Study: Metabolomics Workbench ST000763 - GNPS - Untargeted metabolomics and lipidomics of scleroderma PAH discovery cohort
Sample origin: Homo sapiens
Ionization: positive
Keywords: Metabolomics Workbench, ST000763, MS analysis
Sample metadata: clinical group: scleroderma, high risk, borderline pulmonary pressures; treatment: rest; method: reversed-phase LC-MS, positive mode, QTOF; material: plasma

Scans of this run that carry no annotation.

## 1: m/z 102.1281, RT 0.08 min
{58.066, 7}
{60.045, 100}
{60.081, 51}
{74.094, 4}

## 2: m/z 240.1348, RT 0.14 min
{84.082, 4}
{85.041, 19}
{88.113, 2}
{114.032, 1}
{127.087, 48}
{139.122, 1}
{149.023, 3}
{153.105, 2}
{155.112, 2}
{157.135, 1}
{180.980, 8}
{181.095, 2}
{195.119, 4}
{198.088, 9}
{198.124, 7}
{198.155, 2}
{223.115, 3}
{240.135, 100}

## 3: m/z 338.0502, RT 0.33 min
{71.036, 15}
{73.032, 3}
{88.060, 18}
{90.057, 4}
{105.085, 5}
{124.035, 4}
{141.060, 3}
{177.036, 99}
{179.033, 100}
{194.063, 5}
{196.058, 4}
{230.036, 8}
{232.036, 10}
{283.041, 6}
{285.037, 24}

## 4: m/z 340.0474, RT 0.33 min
{71.038, 14}
{73.036, 8}
{88.064, 13}
{90.062, 8}
{105.091, 4}
{126.036, 3}
{177.043, 35}
{179.040, 100}
{181.037, 36}
{196.066, 4}
{232.043, 8}
{234.040, 6}
{285.047, 9}
{287.043, 17}
{340.047, 5}

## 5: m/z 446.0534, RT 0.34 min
{88.065, 10}
{177.043, 67}
{179.040, 100}
{181.038, 19}
{196.068, 9}
{230.046, 11}
{232.042, 24}
{234.041, 9}
{283.049, 16}
{285.046, 65}
{287.043, 42}
{336.052, 11}
{338.050, 65}
{340.046, 68}
{342.044, 9}
{391.053, 11}
{393.051, 17}
{429.232, 18}

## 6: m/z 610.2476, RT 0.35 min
{112.896, 33}
{114.893, 13}
{244.788, 7}
{246.784, 11}
{270.825, 6}
{292.876, 6}
{294.024, 7}
{302.745, 8}
{304.741, 10}
{320.718, 8}
{326.981, 6}
{362.696, 6}
{434.217, 100}
{468.750, 7}
{490.983, 7}
{494.592, 18}
{509.106, 8}
{610.250, 96}

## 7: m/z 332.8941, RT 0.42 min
{136.940, 100}
{234.917, 83}
{332.894, 35}

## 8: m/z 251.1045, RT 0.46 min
{59.054, 5}
{107.087, 3}
{115.074, 6}
{123.084, 7}
{133.061, 9}
{133.091, 3}
{135.047, 4}
{137.101, 3}
{139.035, 4}
{149.026, 25}
{153.058, 6}
{163.102, 4}
{168.950, 4}
{177.056, 4}
{191.102, 5}
{209.118, 42}
{233.113, 3}
{251.108, 100}

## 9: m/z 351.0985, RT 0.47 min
{136.939, 1}
{160.904, 2}
{176.865, 1}
{186.996, 2}
{188.931, 1}
{217.027, 2}
{252.920, 3}
{253.089, 2}
{267.137, 2}
{269.001, 4}
{269.034, 3}
{269.080, 3}
{269.133, 7}
{269.149, 2}
{274.977, 3}
{288.888, 2}
{333.173, 1}
{351.100, 100}

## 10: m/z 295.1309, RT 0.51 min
{88.024, 7}
{91.054, 7}
{133.064, 17}
{136.941, 18}
{149.024, 21}
{158.053, 6}
{162.044, 17}
{212.144, 6}
{218.119, 6}
{231.214, 9}
{235.048, 6}
{235.099, 6}
{235.151, 6}
{237.150, 6}
{239.125, 6}
{249.222, 20}
{277.216, 87}
{295.132, 100}

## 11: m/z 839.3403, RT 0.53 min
{425.135, 39}
{453.166, 100}
{839.336, 12}

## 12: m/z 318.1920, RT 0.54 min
{55.021, 16}
{113.061, 100}
{132.101, 4}
{301.170, 31}
{318.193, 35}

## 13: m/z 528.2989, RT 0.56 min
{114.091, 10}
{119.086, 29}
{133.085, 3}
{135.081, 8}
{281.135, 8}
{283.178, 4}
{327.206, 25}
{405.948, 3}
{415.210, 73}
{453.163, 10}
{454.166, 29}
{454.192, 4}
{468.125, 11}
{493.377, 5}
{511.356, 4}
{511.378, 4}
{511.400, 4}
{528.292, 100}

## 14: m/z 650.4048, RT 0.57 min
{119.086, 5}
{219.174, 58}
{236.136, 2}
{281.134, 2}
{415.211, 20}
{432.236, 6}
{437.195, 4}
{453.164, 5}
{454.171, 7}
{650.403, 100}

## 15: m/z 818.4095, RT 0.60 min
{119.085, 11}
{281.137, 5}
{387.180, 27}
{404.206, 17}
{415.211, 100}
{432.238, 52}
{818.408, 30}

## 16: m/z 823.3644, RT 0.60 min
{409.163, 25}
{437.193, 100}
{453.168, 6}
{823.361, 38}

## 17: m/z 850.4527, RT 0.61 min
{119.086, 19}
{120.091, 12}
{135.082, 5}
{281.134, 5}
{282.144, 6}
{283.143, 4}
{415.212, 35}
{416.215, 82}
{417.217, 100}
{418.220, 82}
{419.226, 28}
{432.239, 19}
{433.241, 43}
{434.245, 58}
{435.247, 42}
{436.251, 23}
{437.190, 7}
{850.455, 98}

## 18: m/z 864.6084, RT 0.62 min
{119.085, 13}
{297.128, 10}
{298.144, 7}
{415.210, 100}
{416.214, 55}
{417.219, 34}
{431.210, 7}
{432.225, 19}
{432.240, 34}
{433.235, 24}
{434.246, 17}
{437.196, 10}
{449.237, 7}
{450.256, 8}
{453.161, 17}
{453.187, 7}
{454.174, 20}
{864.606, 11}

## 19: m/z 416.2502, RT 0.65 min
{107.087, 3}
{119.086, 100}
{120.089, 67}
{135.081, 13}
{136.084, 8}
{282.142, 5}

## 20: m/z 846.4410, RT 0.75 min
{119.086, 11}
{135.080, 4}
{281.138, 11}
{397.200, 3}
{415.210, 100}
{432.236, 27}
{846.438, 12}

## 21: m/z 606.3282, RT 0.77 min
{100.114, 4}
{192.134, 4}
{331.143, 1}
{377.082, 2}
{387.198, 2}
{395.091, 3}
{395.113, 2}
{433.155, 3}
{437.196, 3}
{449.152, 2}
{451.162, 42}
{550.271, 17}
{606.330, 100}

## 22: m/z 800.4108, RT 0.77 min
{119.086, 10}
{135.080, 3}
{281.139, 6}
{313.121, 13}
{369.184, 65}
{386.210, 31}
{397.200, 4}
{415.212, 100}
{432.238, 28}
{800.415, 29}

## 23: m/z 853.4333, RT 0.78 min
{437.192, 68}
{438.197, 100}
{439.199, 69}

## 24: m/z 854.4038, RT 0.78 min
{437.193, 49}
{438.195, 98}
{439.199, 100}
{440.201, 50}
{854.403, 77}

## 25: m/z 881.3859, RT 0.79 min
{453.167, 15}
{467.182, 100}
{881.380, 19}

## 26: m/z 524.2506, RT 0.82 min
{331.131, 11}
{377.091, 5}
{387.194, 7}
{395.101, 20}
{433.154, 7}
{451.164, 100}
{507.228, 8}
{524.254, 18}

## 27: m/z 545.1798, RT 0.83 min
{88.114, 4}
{425.148, 6}
{489.121, 100}
{545.185, 94}

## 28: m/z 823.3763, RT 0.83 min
{407.182, 11}
{408.183, 15}
{409.169, 56}
{415.208, 3}
{437.192, 100}
{438.199, 17}
{439.197, 14}
{453.166, 32}
{454.171, 16}
{455.169, 28}
{823.376, 76}

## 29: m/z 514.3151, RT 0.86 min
{83.087, 4}
{100.114, 51}
{119.086, 19}
{135.081, 5}
{281.138, 5}
{415.211, 42}
{454.161, 2}
{514.315, 100}

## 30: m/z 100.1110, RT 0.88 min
{53.043, 5}
{55.058, 100}
{83.088, 78}
{100.114, 95}

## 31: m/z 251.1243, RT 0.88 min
{105.070, 14}
{133.065, 100}
{149.024, 20}
{149.068, 3}
{177.056, 4}

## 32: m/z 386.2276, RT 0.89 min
{83.050, 5}
{88.114, 5}
{133.064, 26}
{134.069, 8}
{145.101, 15}
{157.102, 4}
{173.096, 24}
{173.132, 8}
{183.118, 7}
{201.127, 12}
{219.102, 13}
{219.137, 6}
{251.130, 4}
{252.132, 6}
{257.058, 7}
{313.120, 79}
{351.197, 5}
{369.183, 100}

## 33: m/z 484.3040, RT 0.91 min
{83.087, 1}
{88.076, 1}
{88.113, 32}
{100.113, 13}
{133.065, 3}
{251.128, 5}
{385.198, 1}
{389.346, 1}
{403.358, 6}
{413.342, 5}
{431.353, 9}
{449.363, 7}
{467.372, 7}
{484.305, 100}

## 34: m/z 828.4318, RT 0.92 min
{119.085, 17}
{263.126, 25}
{281.132, 4}
{397.201, 100}
{414.227, 97}
{415.210, 48}
{432.236, 34}
{438.189, 8}
{444.247, 12}
{453.175, 4}
{460.263, 6}
{530.206, 4}
{828.439, 36}

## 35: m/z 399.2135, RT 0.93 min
{83.050, 3}
{119.086, 20}
{175.014, 4}
{199.073, 7}
{227.046, 11}
{235.144, 3}
{283.111, 5}
{287.067, 19}
{299.159, 7}
{338.968, 15}
{343.132, 100}

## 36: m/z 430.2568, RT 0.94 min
{88.077, 2}
{88.114, 50}
{119.083, 3}
{129.056, 2}
{133.065, 65}
{251.126, 71}
{279.122, 8}
{385.201, 12}
{395.185, 3}
{413.200, 11}
{430.257, 100}

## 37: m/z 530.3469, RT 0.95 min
{74.099, 5}
{88.114, 12}
{116.106, 1}
{119.087, 1}
{132.138, 2}
{335.133, 1}
{410.180, 4}
{470.181, 1}
{470.290, 2}
{473.149, 2}
{474.149, 13}
{477.388, 1}
{495.389, 1}
{495.411, 2}
{512.357, 1}
{513.387, 1}
{513.427, 1}
{530.343, 100}

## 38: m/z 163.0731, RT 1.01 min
{51.025, 5}
{55.057, 9}
{75.949, 9}
{77.040, 43}
{91.054, 16}
{93.067, 4}
{102.090, 12}
{102.965, 20}
{103.093, 11}
{105.035, 100}
{135.086, 17}
{147.079, 15}

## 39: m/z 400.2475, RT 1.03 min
{88.077, 7}
{88.114, 100}
{133.064, 13}
{159.116, 4}
{187.111, 8}
{233.118, 17}
{337.181, 3}
{383.185, 6}
{400.250, 51}

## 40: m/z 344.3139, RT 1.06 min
{98.985, 9}
{174.992, 11}
{215.026, 9}
{233.033, 4}
{251.003, 11}
{251.047, 5}
{295.228, 7}
{309.244, 3}
{309.270, 4}
{327.009, 22}
{327.078, 100}
{327.202, 6}
{327.248, 5}
{344.313, 17}

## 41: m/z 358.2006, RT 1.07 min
{59.062, 2}
{91.055, 8}
{149.023, 16}
{152.060, 1}
{173.136, 2}
{205.086, 12}
{229.035, 2}
{239.072, 2}
{256.967, 5}
{300.296, 1}
{309.202, 2}
{313.141, 33}
{341.094, 39}
{341.267, 1}
{358.200, 100}

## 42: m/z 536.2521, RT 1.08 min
{105.070, 12}
{223.167, 7}
{260.988, 7}
{277.217, 8}
{279.126, 12}
{281.050, 6}
{337.023, 7}
{393.084, 39}
{399.177, 14}
{405.292, 6}
{447.361, 8}
{449.147, 39}
{465.377, 6}
{483.384, 10}
{501.392, 55}
{519.234, 100}
{519.401, 18}
{536.257, 39}

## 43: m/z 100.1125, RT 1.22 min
{53.042, 4}
{55.057, 100}
{83.088, 72}
{100.115, 82}

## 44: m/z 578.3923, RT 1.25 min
{184.072, 14}
{502.326, 7}
{520.338, 100}
{578.391, 14}

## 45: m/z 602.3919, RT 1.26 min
{184.072, 10}
{526.326, 5}
{544.338, 100}
{602.391, 12}

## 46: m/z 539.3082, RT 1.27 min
{104.109, 7}
{319.200, 5}
{337.270, 3}
{391.361, 4}
{407.313, 2}
{455.182, 3}
{467.374, 2}
{468.390, 3}
{502.258, 3}
{502.327, 11}
{503.406, 4}
{504.414, 9}
{509.773, 8}
{520.338, 3}
{521.421, 9}
{522.426, 3}
{537.599, 2}
{539.314, 100}

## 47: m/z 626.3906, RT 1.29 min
{113.097, 4}
{184.073, 10}
{461.207, 5}
{544.332, 3}
{550.336, 5}
{566.315, 4}
{568.341, 100}

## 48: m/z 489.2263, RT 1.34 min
{59.062, 29}
{105.070, 1}
{119.086, 2}
{120.089, 1}
{133.064, 4}
{134.069, 1}
{233.116, 1}
{234.122, 1}
{249.113, 3}
{250.115, 4}
{309.169, 1}
{310.173, 1}
{415.214, 1}
{416.213, 5}
{426.231, 1}
{431.176, 4}
{472.275, 7}
{489.227, 100}

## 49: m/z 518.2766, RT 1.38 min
{88.112, 11}
{146.981, 26}
{313.273, 39}
{459.248, 100}

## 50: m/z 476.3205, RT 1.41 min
{74.098, 30}
{375.115, 3}
{431.174, 100}
{476.320, 57}

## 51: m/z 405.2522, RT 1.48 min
{129.019, 92}
{130.023, 39}
{131.023, 38}
{139.003, 52}
{140.006, 24}
{141.007, 23}
{157.012, 31}
{159.019, 24}
{185.081, 77}
{186.083, 58}
{187.087, 64}
{219.040, 28}
{260.157, 22}
{261.160, 56}
{275.103, 42}
{330.163, 25}
{331.167, 100}
{363.229, 62}

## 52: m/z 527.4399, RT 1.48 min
{59.065, 17}
{104.110, 5}
{113.099, 3}
{125.108, 6}
{184.072, 4}
{426.223, 3}
{467.216, 2}
{467.276, 5}
{468.273, 4}
{492.328, 1}
{494.328, 3}
{497.771, 5}
{502.312, 2}
{509.297, 3}
{510.312, 8}
{510.335, 5}
{519.320, 3}
{527.438, 100}

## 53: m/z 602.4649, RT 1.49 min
{89.062, 2}
{133.086, 3}
{134.089, 1}
{177.110, 2}
{178.116, 1}
{415.258, 4}
{416.259, 10}
{417.257, 13}
{437.204, 2}
{461.266, 1}
{503.231, 4}
{518.325, 1}
{520.331, 3}
{526.328, 1}
{540.306, 2}
{544.333, 7}
{585.448, 3}
{602.473, 100}

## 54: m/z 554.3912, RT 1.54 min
{184.074, 14}
{478.329, 7}
{496.339, 100}
{554.392, 14}

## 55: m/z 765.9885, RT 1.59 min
{459.247, 23}
{518.319, 100}
{765.986, 26}

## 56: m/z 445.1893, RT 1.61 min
{57.073, 1}
{147.117, 1}
{159.078, 1}
{175.051, 1}
{215.140, 2}
{223.054, 10}
{241.062, 1}
{243.175, 1}
{257.033, 1}
{271.206, 4}
{279.111, 6}
{297.129, 2}
{333.062, 9}
{335.179, 5}
{353.176, 1}
{385.161, 1}
{389.128, 24}
{445.190, 100}

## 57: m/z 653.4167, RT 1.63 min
{104.107, 9}
{184.072, 5}
{262.077, 7}
{419.181, 4}
{490.144, 3}
{496.347, 5}
{518.317, 8}
{522.348, 5}
{526.302, 100}
{526.808, 5}
{533.137, 5}
{534.285, 4}
{577.162, 9}
{580.312, 4}
{594.312, 7}
{595.384, 8}
{636.232, 3}
{653.417, 77}

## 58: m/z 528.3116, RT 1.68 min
{104.108, 6}
{161.018, 2}
{313.261, 2}
{339.288, 5}
{345.296, 2}
{356.295, 1}
{387.289, 13}
{425.262, 4}
{457.201, 2}
{468.178, 2}
{469.289, 38}
{478.326, 3}
{498.787, 2}
{504.343, 3}
{510.297, 8}
{511.309, 2}
{511.401, 2}
{528.314, 100}

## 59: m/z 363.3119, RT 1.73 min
{89.063, 31}
{107.072, 13}
{133.079, 8}
{133.091, 25}
{139.041, 12}
{151.096, 18}
{169.093, 13}
{195.125, 100}
{197.103, 7}
{251.046, 8}
{276.173, 16}
{280.199, 51}
{281.170, 44}
{285.175, 25}
{305.178, 34}
{345.290, 34}
{346.011, 53}
{346.028, 9}

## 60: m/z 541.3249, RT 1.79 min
{104.107, 7}
{163.113, 3}
{219.175, 9}
{281.249, 8}
{299.249, 3}
{317.261, 3}
{457.200, 4}
{481.177, 4}
{483.375, 3}
{487.419, 5}
{496.412, 3}
{500.196, 3}
{504.343, 13}
{505.428, 8}
{506.430, 6}
{511.796, 5}
{523.437, 15}
{541.325, 100}
